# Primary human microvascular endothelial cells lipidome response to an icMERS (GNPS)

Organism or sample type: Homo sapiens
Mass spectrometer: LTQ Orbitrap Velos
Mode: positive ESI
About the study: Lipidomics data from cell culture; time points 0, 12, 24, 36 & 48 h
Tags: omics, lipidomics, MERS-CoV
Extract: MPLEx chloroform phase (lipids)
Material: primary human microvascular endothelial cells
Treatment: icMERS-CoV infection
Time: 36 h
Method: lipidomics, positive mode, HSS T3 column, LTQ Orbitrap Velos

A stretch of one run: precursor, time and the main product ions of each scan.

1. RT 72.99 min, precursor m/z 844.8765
536.661 (155), 659.737 (66), 701.908 (71), 786.962 (89), 788.850 (319), 798.883 (67), 809.058 (109), 810.039 (283), 826.946 (954), 827.936 (999)

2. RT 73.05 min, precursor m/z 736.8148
356.402 (99), 371.424 (36), 372.431 (42), 680.744 (88), 717.825 (30), 718.984 (218), 719.823 (999)

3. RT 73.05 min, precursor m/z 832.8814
184.073 (999), 239.236 (22), 267.267 (32), 548.576 (34), 758.841 (25), 814.876 (21)

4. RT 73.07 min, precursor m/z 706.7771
184.074 (41), 338.420 (98), 340.350 (62), 351.373 (68), 356.414 (368), 426.511 (195), 552.682 (40), 671.532 (65), 688.793 (257), 689.772 (999)

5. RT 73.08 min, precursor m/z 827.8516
309.255 (51), 351.296 (51), 393.304 (52), 575.451 (105), 769.836 (111), 771.817 (68), 781.933 (71), 791.860 (105), 809.854 (999), 810.791 (52)

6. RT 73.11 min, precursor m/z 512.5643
356.387 (196), 357.390 (831), 358.393 (999)

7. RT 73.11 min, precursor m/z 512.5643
356.481 (198), 357.480 (935), 358.444 (999)

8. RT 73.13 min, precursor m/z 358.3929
339.426 (893), 340.397 (999)

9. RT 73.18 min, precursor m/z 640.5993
108.042 (326), 117.900 (341), 122.913 (315), 171.031 (332), 325.364 (497), 438.018 (347), 502.964 (321), 555.054 (372), 621.698 (999), 622.704 (850)

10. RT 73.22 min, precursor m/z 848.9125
549.633 (337), 551.643 (80), 575.560 (243), 577.492 (269), 603.664 (89), 795.919 (208), 813.017 (68), 813.975 (661), 830.940 (442), 831.941 (999)

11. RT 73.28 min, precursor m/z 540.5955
300.325 (425), 301.328 (999), 302.331 (545), 329.360 (42), 330.363 (30), 339.379 (27), 340.382 (25), 540.603 (45)

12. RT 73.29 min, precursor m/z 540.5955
301.372 (999), 302.309 (610)

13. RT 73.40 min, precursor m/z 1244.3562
608.815 (773), 609.675 (736), 636.979 (999), 637.764 (690), 638.730 (20)

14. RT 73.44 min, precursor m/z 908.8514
579.601 (187), 580.614 (173), 581.634 (143), 605.690 (232), 606.690 (825), 607.644 (999), 608.645 (303), 609.641 (303), 634.682 (193), 635.663 (286)

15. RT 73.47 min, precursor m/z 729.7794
393.362 (96), 421.504 (101), 505.531 (116), 519.578 (116), 589.689 (112), 631.747 (118), 645.775 (120), 659.783 (114), 673.796 (131), 711.839 (999)

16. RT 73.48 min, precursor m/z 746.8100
184.045 (62), 284.319 (65), 340.385 (106), 520.727 (25), 605.683 (86), 710.922 (47), 711.830 (155), 716.952 (51), 728.865 (594), 729.860 (999)

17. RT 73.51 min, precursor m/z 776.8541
155.155 (20), 169.170 (20), 183.238 (28), 300.341 (23), 370.365 (46), 757.881 (40), 759.015 (217), 759.866 (999)

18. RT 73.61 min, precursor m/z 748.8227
184.150 (39), 300.297 (59), 328.340 (41), 338.387 (32), 356.411 (289), 426.505 (90), 688.774 (33), 713.910 (50), 730.860 (371), 731.841 (999)

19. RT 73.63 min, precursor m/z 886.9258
743.942 (43), 829.054 (46), 830.901 (190), 833.978 (34), 851.069 (73), 851.984 (207), 854.950 (36), 868.369 (56), 869.016 (615), 870.051 (999)

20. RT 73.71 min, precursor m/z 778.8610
356.366 (89), 370.320 (22), 371.330 (39), 372.349 (49), 743.697 (24), 760.089 (50), 761.685 (999), 778.855 (254)

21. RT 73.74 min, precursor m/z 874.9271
575.500 (52), 577.627 (38), 601.498 (38), 603.617 (27), 781.972 (21), 800.996 (36), 821.956 (132), 839.940 (999), 857.008 (130), 857.958 (289)

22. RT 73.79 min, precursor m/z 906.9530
577.582 (72), 579.558 (180), 605.624 (999), 606.677 (103), 607.642 (397), 633.668 (179), 842.067 (73), 872.026 (98), 889.036 (174), 889.955 (156)

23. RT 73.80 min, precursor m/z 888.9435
297.244 (56), 325.194 (56), 339.223 (57), 589.585 (92), 604.636 (108), 835.930 (70), 852.982 (89), 854.026 (580), 871.058 (873), 871.939 (999)

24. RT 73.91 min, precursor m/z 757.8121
463.565 (88), 477.560 (92), 547.701 (92), 561.701 (87), 589.786 (101), 603.807 (101), 673.797 (137), 687.936 (112), 728.973 (117), 739.894 (999)

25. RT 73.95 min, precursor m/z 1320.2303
694.865 (208), 695.759 (111), 714.419 (96), 1052.210 (117), 1054.102 (137), 1104.334 (74), 1191.321 (98), 1260.415 (182), 1284.385 (331), 1302.412 (999)

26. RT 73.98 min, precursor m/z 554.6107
358.417 (999), 521.652 (25), 535.627 (30)

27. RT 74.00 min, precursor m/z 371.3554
162.142 (641), 216.178 (462), 234.252 (562), 244.211 (999), 245.227 (764), 258.244 (554), 259.257 (598), 260.259 (540), 261.265 (516), 289.278 (661)

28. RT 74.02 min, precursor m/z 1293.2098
1040.964 (138), 1041.872 (370), 1042.852 (185), 1059.660 (111), 1082.065 (310), 1234.369 (147), 1248.415 (175), 1258.392 (160), 1276.418 (999), 1277.595 (274)

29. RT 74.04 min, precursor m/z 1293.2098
666.696 (160), 694.664 (157), 708.784 (145), 1041.848 (232), 1134.071 (80), 1233.388 (93), 1257.425 (195), 1275.373 (999), 1276.356 (218), 1285.119 (86)

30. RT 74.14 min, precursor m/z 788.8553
183.974 (109), 284.235 (51), 340.341 (35), 603.658 (38), 752.737 (54), 753.872 (157), 757.910 (40), 769.846 (42), 770.881 (424), 771.855 (999)
